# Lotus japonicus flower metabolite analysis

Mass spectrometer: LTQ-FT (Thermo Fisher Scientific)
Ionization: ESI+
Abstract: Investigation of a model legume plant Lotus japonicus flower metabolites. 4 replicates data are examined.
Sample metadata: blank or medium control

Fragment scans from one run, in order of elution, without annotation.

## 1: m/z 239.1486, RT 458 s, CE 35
BEGIN PEAKS
89.007(42)
90.109(2)
132.978(100)
134.082(8)
151.165(7)
177.031(23)
193.134(3)
195.204(21)
221.105(6)
END PEAKS

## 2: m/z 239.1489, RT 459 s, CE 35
BEGIN PEAKS
89.010(41)
132.985(100)
134.092(7)
151.073(7)
177.021(21)
178.052(2)
193.148(3)
195.090(19)
221.011(5)
END PEAKS

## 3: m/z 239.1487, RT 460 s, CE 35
BEGIN PEAKS
88.967(39)
133.063(100)
134.107(6)
151.046(9)
177.053(22)
178.150(2)
193.026(3)
195.093(17)
220.959(4)
END PEAKS

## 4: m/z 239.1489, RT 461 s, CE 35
BEGIN PEAKS
88.974(41)
90.081(3)
133.089(100)
151.047(10)
176.954(18)
178.092(2)
195.158(24)
221.114(4)
END PEAKS

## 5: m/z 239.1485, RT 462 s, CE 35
BEGIN PEAKS
89.097(42)
90.061(2)
133.040(100)
134.067(8)
151.021(8)
176.978(17)
193.059(2)
195.191(15)
221.059(6)
END PEAKS

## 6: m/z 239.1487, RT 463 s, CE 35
BEGIN PEAKS
89.077(41)
90.085(2)
132.990(100)
134.040(6)
151.058(9)
177.019(17)
178.103(2)
193.114(3)
195.086(15)
221.117(6)
END PEAKS

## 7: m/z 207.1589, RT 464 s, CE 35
BEGIN PEAKS
89.069(31)
133.060(51)
134.069(2)
145.067(31)
146.178(2)
151.045(100)
152.096(4)
189.090(3)
191.131(2)
END PEAKS

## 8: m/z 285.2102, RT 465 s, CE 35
BEGIN PEAKS
239.111(100)
240.139(12)
END PEAKS

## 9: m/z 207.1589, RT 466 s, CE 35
BEGIN PEAKS
89.126(33)
101.117(2)
132.996(59)
134.063(3)
145.055(37)
151.082(100)
152.172(5)
END PEAKS

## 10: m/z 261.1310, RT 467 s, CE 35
BEGIN PEAKS
98.092(27)
214.996(20)
216.106(22)
217.082(16)
218.841(100)
220.010(63)
221.041(59)
242.042(23)
242.958(62)
244.110(29)
END PEAKS

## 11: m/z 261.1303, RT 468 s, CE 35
BEGIN PEAKS
173.023(8)
215.131(15)
217.071(16)
218.844(100)
219.903(58)
220.967(69)
225.856(8)
232.758(16)
243.045(26)
244.115(24)
END PEAKS

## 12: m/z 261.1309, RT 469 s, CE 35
BEGIN PEAKS
217.130(20)
218.818(100)
219.958(72)
221.001(76)
225.046(19)
233.155(20)
236.909(17)
242.219(28)
243.091(64)
244.928(22)
END PEAKS

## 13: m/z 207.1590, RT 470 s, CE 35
BEGIN PEAKS
133.025(54)
145.094(31)
151.055(100)
152.139(3)
END PEAKS

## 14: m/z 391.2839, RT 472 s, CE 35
BEGIN PEAKS
148.997(100)
150.124(5)
167.112(22)
260.069(5)
260.771(9)
278.875(30)
279.919(2)
298.075(3)
350.058(3)
351.003(3)
END PEAKS

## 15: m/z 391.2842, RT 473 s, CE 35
BEGIN PEAKS
149.043(100)
150.081(6)
166.947(23)
259.876(3)
260.794(9)
278.950(27)
280.044(2)
349.900(4)
END PEAKS

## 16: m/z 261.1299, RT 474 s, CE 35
BEGIN PEAKS
185.873(12)
215.011(18)
216.105(10)
218.767(100)
219.931(93)
220.881(43)
242.157(36)
243.033(76)
244.299(14)
246.927(15)
END PEAKS

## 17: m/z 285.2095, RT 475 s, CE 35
BEGIN PEAKS
239.116(100)
240.098(11)
END PEAKS

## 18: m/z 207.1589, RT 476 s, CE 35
BEGIN PEAKS
89.056(29)
133.046(48)
134.174(2)
145.094(30)
151.072(100)
152.134(5)
END PEAKS

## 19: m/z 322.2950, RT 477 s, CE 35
BEGIN PEAKS
268.185(53)
275.046(15)
276.024(16)
276.965(17)
279.817(73)
280.936(100)
281.931(22)
303.040(23)
304.056(19)
304.879(29)
END PEAKS

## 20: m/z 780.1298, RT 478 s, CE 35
BEGIN PEAKS
570.997(54)
600.509(98)
665.836(58)
692.635(45)
720.323(82)
732.793(88)
733.845(97)
738.979(44)
742.784(87)
760.333(100)
END PEAKS

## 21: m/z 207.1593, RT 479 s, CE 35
BEGIN PEAKS
89.097(26)
101.016(2)
133.033(47)
134.082(2)
145.165(31)
146.161(2)
151.008(100)
152.102(4)
164.908(2)
189.152(2)
END PEAKS

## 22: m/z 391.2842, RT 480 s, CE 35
BEGIN PEAKS
148.978(100)
150.078(5)
166.980(23)
259.973(4)
278.894(33)
279.850(3)
298.031(3)
349.919(4)
END PEAKS

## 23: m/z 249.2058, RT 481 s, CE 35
BEGIN PEAKS
101.001(7)
115.004(36)
117.090(13)
172.979(100)
174.039(11)
175.065(9)
205.048(3)
208.997(3)
230.938(6)
END PEAKS

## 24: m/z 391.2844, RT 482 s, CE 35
BEGIN PEAKS
149.062(100)
150.071(5)
166.898(25)
278.955(28)
349.888(4)
350.879(3)
END PEAKS

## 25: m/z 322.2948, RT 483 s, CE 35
BEGIN PEAKS
268.234(84)
275.104(28)
276.139(27)
276.990(30)
279.840(100)
280.862(82)
281.981(55)
302.888(25)
303.846(14)
304.986(44)
END PEAKS

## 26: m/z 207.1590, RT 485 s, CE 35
BEGIN PEAKS
89.006(30)
100.987(2)
133.057(54)
134.161(3)
145.095(31)
151.047(100)
151.977(3)
188.994(2)
END PEAKS

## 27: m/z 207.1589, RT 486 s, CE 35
BEGIN PEAKS
89.119(28)
132.999(54)
134.090(3)
145.036(31)
151.025(100)
152.086(5)
188.994(3)
191.135(3)
END PEAKS

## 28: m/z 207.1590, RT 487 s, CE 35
BEGIN PEAKS
89.018(27)
133.073(50)
145.073(32)
146.087(2)
150.987(100)
152.030(4)
END PEAKS

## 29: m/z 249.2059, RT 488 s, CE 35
BEGIN PEAKS
101.073(6)
114.968(35)
117.097(11)
173.018(100)
174.027(11)
175.026(8)
204.945(2)
208.983(3)
230.966(7)
END PEAKS

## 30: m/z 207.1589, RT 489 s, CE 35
BEGIN PEAKS
89.019(32)
101.130(2)
107.040(3)
132.996(58)
134.001(3)
145.015(31)
151.099(100)
152.181(5)
190.970(2)
END PEAKS

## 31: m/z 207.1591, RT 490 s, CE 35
BEGIN PEAKS
89.058(32)
101.030(2)
106.959(2)
132.993(52)
134.109(3)
145.088(32)
151.105(100)
152.067(5)
189.033(2)
END PEAKS

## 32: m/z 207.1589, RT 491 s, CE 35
BEGIN PEAKS
89.087(32)
101.061(2)
132.991(58)
134.005(2)
145.043(31)
146.165(2)
151.076(100)
152.195(4)
END PEAKS

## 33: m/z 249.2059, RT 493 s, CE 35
BEGIN PEAKS
101.084(7)
114.975(38)
116.127(3)
116.979(11)
132.978(2)
172.914(100)
174.005(13)
175.029(7)
230.959(6)
END PEAKS

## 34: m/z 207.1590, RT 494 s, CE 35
BEGIN PEAKS
89.091(32)
101.101(3)
107.113(2)
133.018(56)
134.037(3)
145.066(31)
151.103(100)
152.174(4)
165.150(3)
END PEAKS

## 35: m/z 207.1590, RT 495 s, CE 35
BEGIN PEAKS
88.984(30)
119.069(2)
132.969(49)
144.992(30)
151.105(100)
152.089(4)
188.971(2)
END PEAKS

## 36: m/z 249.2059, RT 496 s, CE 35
BEGIN PEAKS
100.949(6)
114.969(35)
116.105(3)
117.056(14)
173.023(100)
174.066(10)
174.992(7)
204.961(2)
208.837(3)
230.881(5)
END PEAKS

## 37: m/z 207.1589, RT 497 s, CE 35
BEGIN PEAKS
89.012(28)
133.047(53)
134.079(3)
145.167(30)
151.021(100)
152.111(5)
END PEAKS

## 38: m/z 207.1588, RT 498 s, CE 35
BEGIN PEAKS
88.993(29)
119.064(2)
133.080(54)
134.147(3)
145.041(31)
151.094(100)
152.153(3)
END PEAKS

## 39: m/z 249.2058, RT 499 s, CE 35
BEGIN PEAKS
101.126(6)
114.994(33)
116.030(3)
117.095(12)
173.002(100)
174.029(13)
174.987(8)
230.940(6)
233.142(2)
END PEAKS

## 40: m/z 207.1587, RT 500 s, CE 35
BEGIN PEAKS
89.021(31)
101.129(2)
132.974(59)
133.988(2)
145.060(30)
151.011(100)
152.072(5)
END PEAKS

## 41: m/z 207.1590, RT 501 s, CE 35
BEGIN PEAKS
89.001(25)
133.023(55)
134.057(2)
145.067(32)
151.039(100)
152.118(5)
189.136(2)
END PEAKS

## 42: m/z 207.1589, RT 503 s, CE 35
BEGIN PEAKS
89.000(30)
133.056(51)
134.157(2)
145.089(32)
151.031(100)
152.084(4)
164.942(2)
189.091(2)
END PEAKS

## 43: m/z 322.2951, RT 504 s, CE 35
BEGIN PEAKS
268.146(80)
275.078(28)
276.008(45)
276.911(33)
279.817(91)
280.881(100)
281.738(28)
303.139(34)
303.941(29)
304.979(36)
END PEAKS

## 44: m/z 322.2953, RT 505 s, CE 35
BEGIN PEAKS
268.236(85)
275.043(27)
276.006(48)
276.976(28)
279.981(100)
281.095(73)
281.989(49)
302.989(25)
303.978(26)
305.047(38)
END PEAKS

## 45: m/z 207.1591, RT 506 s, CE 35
BEGIN PEAKS
89.079(28)
133.089(49)
145.072(32)
151.021(100)
151.988(5)
188.983(2)
191.071(2)
END PEAKS

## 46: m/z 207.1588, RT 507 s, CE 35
BEGIN PEAKS
89.041(33)
101.109(2)
107.060(2)
132.990(58)
134.091(2)
145.032(32)
151.061(100)
152.160(5)
189.008(2)
191.035(2)
END PEAKS

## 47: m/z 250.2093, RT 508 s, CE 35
BEGIN PEAKS
101.061(7)
114.984(37)
116.065(3)
116.974(16)
172.958(100)
174.079(12)
174.993(7)
208.944(2)
231.018(4)
END PEAKS

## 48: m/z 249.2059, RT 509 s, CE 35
BEGIN PEAKS
100.966(5)
114.929(28)
115.998(3)
117.005(11)
173.023(100)
174.029(9)
175.023(6)
230.891(5)
END PEAKS

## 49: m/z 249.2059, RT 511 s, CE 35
BEGIN PEAKS
101.051(5)
115.015(30)
116.044(3)
117.037(14)
173.007(100)
174.054(12)
174.961(7)
208.933(2)
231.039(5)
END PEAKS

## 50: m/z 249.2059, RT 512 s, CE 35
BEGIN PEAKS
101.034(7)
114.983(31)
116.071(2)
117.006(13)
173.003(100)
174.096(11)
174.992(7)
208.939(2)
230.918(5)
END PEAKS

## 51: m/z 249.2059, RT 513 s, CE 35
BEGIN PEAKS
101.074(7)
114.969(37)
115.969(3)
116.959(16)
172.966(100)
174.010(15)
174.975(8)
205.034(2)
208.938(2)
231.022(6)
END PEAKS

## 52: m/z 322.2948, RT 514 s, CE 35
BEGIN PEAKS
268.248(92)
275.100(27)
275.945(65)
276.888(39)
279.144(25)
279.906(86)
280.900(100)
281.897(72)
302.911(22)
305.139(23)
END PEAKS

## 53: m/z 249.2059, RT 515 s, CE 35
BEGIN PEAKS
100.973(6)
114.927(34)
115.988(3)
116.988(14)
172.994(100)
174.002(10)
175.014(7)
208.875(2)
230.894(6)
END PEAKS

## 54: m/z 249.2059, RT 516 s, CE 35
BEGIN PEAKS
101.033(7)
114.963(33)
117.018(12)
173.060(100)
174.075(9)
175.028(8)
209.009(3)
230.978(4)
END PEAKS

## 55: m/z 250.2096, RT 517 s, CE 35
BEGIN PEAKS
101.029(6)
114.999(32)
117.081(13)
132.935(2)
172.986(100)
174.039(12)
175.024(7)
208.916(2)
230.972(5)
END PEAKS

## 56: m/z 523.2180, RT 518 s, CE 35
BEGIN PEAKS
407.990(29)
408.912(30)
475.669(53)
478.016(36)
481.093(30)
482.024(31)
487.119(23)
503.675(55)
504.865(100)
505.932(35)
END PEAKS

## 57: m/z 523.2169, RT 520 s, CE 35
BEGIN PEAKS
281.138(29)
282.296(37)
283.899(28)
475.730(35)
476.945(100)
477.870(44)
480.784(52)
483.059(41)
504.124(79)
504.915(39)
END PEAKS

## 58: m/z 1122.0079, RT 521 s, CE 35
BEGIN PEAKS
766.004(7)
778.037(18)
779.090(6)
790.025(5)
878.000(29)
878.876(9)
890.029(32)
891.047(8)
989.897(100)
990.964(25)
END PEAKS

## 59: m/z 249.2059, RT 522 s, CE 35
BEGIN PEAKS
101.086(5)
114.952(33)
116.994(13)
173.031(100)
174.153(12)
175.082(6)
205.034(2)
231.036(4)
END PEAKS

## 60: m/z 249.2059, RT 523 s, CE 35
BEGIN PEAKS
101.113(5)
114.990(38)
116.052(3)
117.074(12)
173.027(100)
174.033(11)
175.068(9)
205.124(2)
208.878(4)
230.949(5)
END PEAKS

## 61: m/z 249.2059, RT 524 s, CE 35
BEGIN PEAKS
101.075(6)
114.974(30)
117.101(10)
172.948(100)
173.996(9)
174.994(6)
230.958(5)
END PEAKS

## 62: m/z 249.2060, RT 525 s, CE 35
BEGIN PEAKS
100.972(7)
114.938(34)
117.022(10)
133.006(3)
172.996(100)
174.045(14)
174.979(6)
191.139(2)
208.922(3)
231.037(5)
END PEAKS

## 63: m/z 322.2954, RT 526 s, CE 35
BEGIN PEAKS
268.201(89)
275.193(34)
275.935(27)
276.933(40)
279.898(100)
280.969(84)
281.870(44)
303.055(28)
304.084(27)
305.128(52)
END PEAKS

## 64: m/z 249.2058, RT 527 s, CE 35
BEGIN PEAKS
101.091(5)
114.970(32)
116.021(3)
117.107(14)
133.007(2)
172.991(100)
174.074(12)
175.020(5)
208.942(2)
231.027(5)
END PEAKS

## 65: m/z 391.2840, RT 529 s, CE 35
BEGIN PEAKS
149.034(100)
149.990(7)
166.912(25)
259.973(5)
278.936(26)
280.064(2)
349.869(5)
END PEAKS

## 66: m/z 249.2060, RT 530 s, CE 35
BEGIN PEAKS
100.957(5)
114.978(35)
116.019(2)
117.099(13)
132.854(2)
173.019(100)
174.027(11)
174.948(8)
208.855(2)
230.933(6)
END PEAKS

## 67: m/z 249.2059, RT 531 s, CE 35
BEGIN PEAKS
101.076(7)
114.947(33)
116.130(3)
117.019(11)
132.980(2)
172.991(100)
174.049(12)
175.025(7)
208.968(3)
231.024(5)
END PEAKS

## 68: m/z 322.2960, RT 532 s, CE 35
BEGIN PEAKS
268.266(100)
274.891(24)
275.948(40)
276.972(22)
279.936(93)
280.958(78)
282.007(68)
302.922(34)
305.201(37)
306.176(11)
END PEAKS

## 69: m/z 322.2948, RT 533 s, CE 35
BEGIN PEAKS
268.161(100)
275.192(27)
276.135(27)
277.058(18)
279.951(100)
280.948(68)
281.930(54)
302.927(31)
303.862(20)
305.093(31)
END PEAKS

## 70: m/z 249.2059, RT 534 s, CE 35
BEGIN PEAKS
100.974(6)
114.968(32)
116.122(3)
116.971(13)
172.993(100)
174.070(10)
175.065(9)
205.109(2)
231.027(6)
END PEAKS

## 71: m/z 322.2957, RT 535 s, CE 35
BEGIN PEAKS
268.285(77)
275.057(42)
275.981(57)
276.927(53)
279.928(81)
280.910(100)
281.986(57)
302.983(54)
305.043(21)
305.929(20)
END PEAKS

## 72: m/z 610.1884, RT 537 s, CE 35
BEGIN PEAKS
221.103(4)
267.045(31)
268.126(5)
281.180(14)
285.006(6)
338.918(3)
355.030(100)
355.998(29)
371.047(5)
414.982(3)
END PEAKS

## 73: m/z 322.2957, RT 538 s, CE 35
BEGIN PEAKS
268.167(100)
275.066(29)
275.929(28)
277.116(44)
280.004(93)
280.972(94)
281.821(38)
303.165(26)
303.880(27)
305.024(32)
END PEAKS

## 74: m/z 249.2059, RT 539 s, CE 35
BEGIN PEAKS
101.081(5)
114.989(32)
116.027(3)
117.051(12)
172.996(100)
173.995(11)
174.949(8)
231.005(5)
END PEAKS

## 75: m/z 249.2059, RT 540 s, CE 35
BEGIN PEAKS
100.985(7)
114.939(36)
115.969(3)
117.041(13)
173.031(100)
174.112(13)
175.193(7)
231.035(5)
END PEAKS

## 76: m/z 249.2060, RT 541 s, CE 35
BEGIN PEAKS
100.942(6)
114.960(34)
117.017(13)
172.959(100)
174.044(12)
175.089(8)
209.050(2)
231.112(4)
END PEAKS

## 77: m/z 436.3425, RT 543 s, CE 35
BEGIN PEAKS
390.904(100)
391.977(4)
END PEAKS

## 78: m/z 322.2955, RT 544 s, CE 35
BEGIN PEAKS
268.221(100)
274.947(35)
275.919(54)
277.030(34)
280.002(61)
281.015(92)
281.953(49)
303.788(45)
305.005(29)
305.822(39)
END PEAKS

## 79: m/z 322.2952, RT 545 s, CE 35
BEGIN PEAKS
149.020(15)
268.114(100)
274.986(21)
275.826(44)
276.795(19)
279.863(65)
280.936(67)
281.875(37)
304.812(22)
305.901(17)
END PEAKS

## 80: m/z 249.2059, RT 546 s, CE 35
BEGIN PEAKS
101.095(6)
114.993(36)
116.088(3)
117.068(12)
172.986(100)
174.071(10)
175.022(9)
208.985(4)
230.937(5)
END PEAKS

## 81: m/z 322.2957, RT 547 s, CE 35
BEGIN PEAKS
268.231(100)
275.922(50)
276.949(37)
279.993(58)
281.011(75)
281.901(41)
302.854(17)
303.997(23)
304.999(24)
305.921(18)
END PEAKS

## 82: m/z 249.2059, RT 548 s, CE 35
BEGIN PEAKS
100.967(8)
114.933(31)
117.073(12)
173.003(100)
174.034(12)
174.971(7)
208.973(3)
230.893(6)
END PEAKS

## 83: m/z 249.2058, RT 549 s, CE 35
BEGIN PEAKS
101.102(6)
114.969(32)
116.118(5)
116.991(14)
172.914(100)
174.017(12)
174.996(7)
205.124(3)
208.980(2)
231.062(5)
END PEAKS

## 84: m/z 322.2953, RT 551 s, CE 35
BEGIN PEAKS
268.152(100)
275.090(19)
275.994(32)
276.929(21)
279.853(44)
280.935(49)
281.935(23)
302.913(19)
303.932(14)
304.959(25)
END PEAKS

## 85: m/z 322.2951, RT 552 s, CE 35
BEGIN PEAKS
268.101(100)
274.965(29)
275.866(38)
276.954(38)
279.979(85)
281.038(47)
281.984(48)
302.971(20)
303.940(25)
305.174(47)
END PEAKS

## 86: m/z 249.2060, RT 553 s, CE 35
BEGIN PEAKS
101.105(6)
114.998(36)
116.065(2)
116.990(13)
172.998(100)
174.028(11)
175.015(7)
208.860(2)
230.923(6)
232.103(2)
END PEAKS

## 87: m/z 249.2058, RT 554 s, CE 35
BEGIN PEAKS
101.042(6)
114.937(33)
116.154(3)
117.081(13)
173.024(100)
174.082(15)
174.983(8)
209.025(3)
230.992(5)
END PEAKS

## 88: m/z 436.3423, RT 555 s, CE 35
BEGIN PEAKS
390.987(100)
391.977(21)
END PEAKS

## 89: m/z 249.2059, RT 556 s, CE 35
BEGIN PEAKS
100.975(5)
114.927(30)
115.947(2)
116.982(15)
133.061(2)
173.008(100)
174.044(9)
174.983(7)
231.022(5)
END PEAKS

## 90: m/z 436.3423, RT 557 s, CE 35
BEGIN PEAKS
390.945(100)
392.044(5)
END PEAKS

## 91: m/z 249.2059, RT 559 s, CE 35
BEGIN PEAKS
100.969(7)
114.943(35)
116.157(4)
117.082(13)
172.981(100)
174.027(10)
174.955(7)
230.926(6)
END PEAKS

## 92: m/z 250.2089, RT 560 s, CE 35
BEGIN PEAKS
101.052(6)
114.947(34)
116.041(3)
116.987(13)
173.011(100)
174.050(12)
175.095(8)
208.963(2)
230.925(6)
END PEAKS

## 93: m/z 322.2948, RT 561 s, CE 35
BEGIN PEAKS
191.161(15)
268.242(100)
274.971(18)
275.858(32)
276.928(31)
279.886(71)
280.867(42)
281.810(25)
304.928(18)
305.794(15)
END PEAKS

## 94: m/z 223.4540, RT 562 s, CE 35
BEGIN PEAKS
176.955(2)
205.049(2)
207.103(100)
END PEAKS

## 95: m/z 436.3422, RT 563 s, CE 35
BEGIN PEAKS
390.970(100)
392.023(23)
END PEAKS

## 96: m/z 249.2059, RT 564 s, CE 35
BEGIN PEAKS
100.994(5)
114.999(32)
116.116(3)
116.986(11)
172.983(100)
174.064(14)
174.973(8)
231.017(6)
END PEAKS

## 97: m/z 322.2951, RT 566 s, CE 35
BEGIN PEAKS
268.178(100)
274.991(16)
275.852(27)
276.952(29)
280.245(20)
280.893(44)
281.947(27)
303.186(14)
303.958(20)
305.114(30)
END PEAKS

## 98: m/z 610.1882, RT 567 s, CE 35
BEGIN PEAKS
221.028(5)
267.039(24)
281.161(9)
282.079(2)
285.023(6)
354.965(100)
355.973(25)
371.015(4)
563.748(3)
576.769(3)
END PEAKS

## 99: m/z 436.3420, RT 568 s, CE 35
BEGIN PEAKS
390.934(100)
391.956(25)
END PEAKS

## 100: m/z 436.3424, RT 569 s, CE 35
BEGIN PEAKS
390.952(100)
391.969(27)
END PEAKS
